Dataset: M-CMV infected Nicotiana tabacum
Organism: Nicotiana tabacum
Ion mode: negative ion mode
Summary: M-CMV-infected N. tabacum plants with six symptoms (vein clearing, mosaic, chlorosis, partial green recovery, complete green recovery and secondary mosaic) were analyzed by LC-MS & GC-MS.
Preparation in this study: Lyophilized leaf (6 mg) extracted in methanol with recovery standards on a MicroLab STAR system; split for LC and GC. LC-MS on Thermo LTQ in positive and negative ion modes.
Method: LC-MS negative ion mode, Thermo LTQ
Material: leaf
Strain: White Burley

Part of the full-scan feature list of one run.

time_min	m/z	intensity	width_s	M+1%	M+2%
5.51	955.0	3.8e3	2	-	-
5.51	869.8	3.4e3	4	83	-
5.51	838.7	3.3e3	4	-	-
5.51	921.8	3.1e3	4	-	-
5.51	162.1	3.1e3	11	-	-
5.51	577.2	3.0e3	2	-	-
5.51	618.5	2.9e3	6	-	-
5.51	652.6	2.8e3	2	-	-
5.51	422.6	2.6e3	7	-	-
5.51	578.4	2.5e3	2	-	-
5.52	371.3	7.0e3	10	-	-
5.52	886.2	4.9e3	2	-	-
5.52	391.7	3.5e3	4	-	-
5.52	920.4	3.2e3	3	-	-
5.52	629.5	2.4e3	9	-	-
5.52	723.2	2.4e3	3	-	-
5.52	821.6	8.9e3	3	64	-
5.52	655.7	6.4e3	2	-	-
5.52	581.5	5.4e3	3	-	-
5.52	891.6	4.2e3	2	-	-
5.52	657.6	4.0e3	5	-	-
5.52	462.5	3.9e3	4	-	-
5.52	633.6	3.7e3	6	-	-
5.52	520.7	3.6e3	8	-	-
5.52	828.5	3.1e3	7	-	-
5.52	906.5	2.9e3	3	-	-
5.52	535.5	2.7e3	6	-	-
5.52	640.5	2.7e3	4	-	-
5.53	903.3	9.6e3	3	52	-
5.53	792.9	9.3e3	4	-	-
5.53	847.4	9.1e3	11	53	-
5.53	593.3	7.2e3	4	35	-
5.53	460.7	7.1e3	2	-	-
5.53	415.3	6.4e3	3	-	-
5.53	372.3	6.1e3	4	-	-
5.53	693.6	5.9e3	3	68	-
5.53	723.7	5.6e3	4	-	-
5.53	782.6	5.3e3	6	-	-
5.53	439.5	4.8e3	6	-	-
5.53	775.6	4.5e3	11	-	-
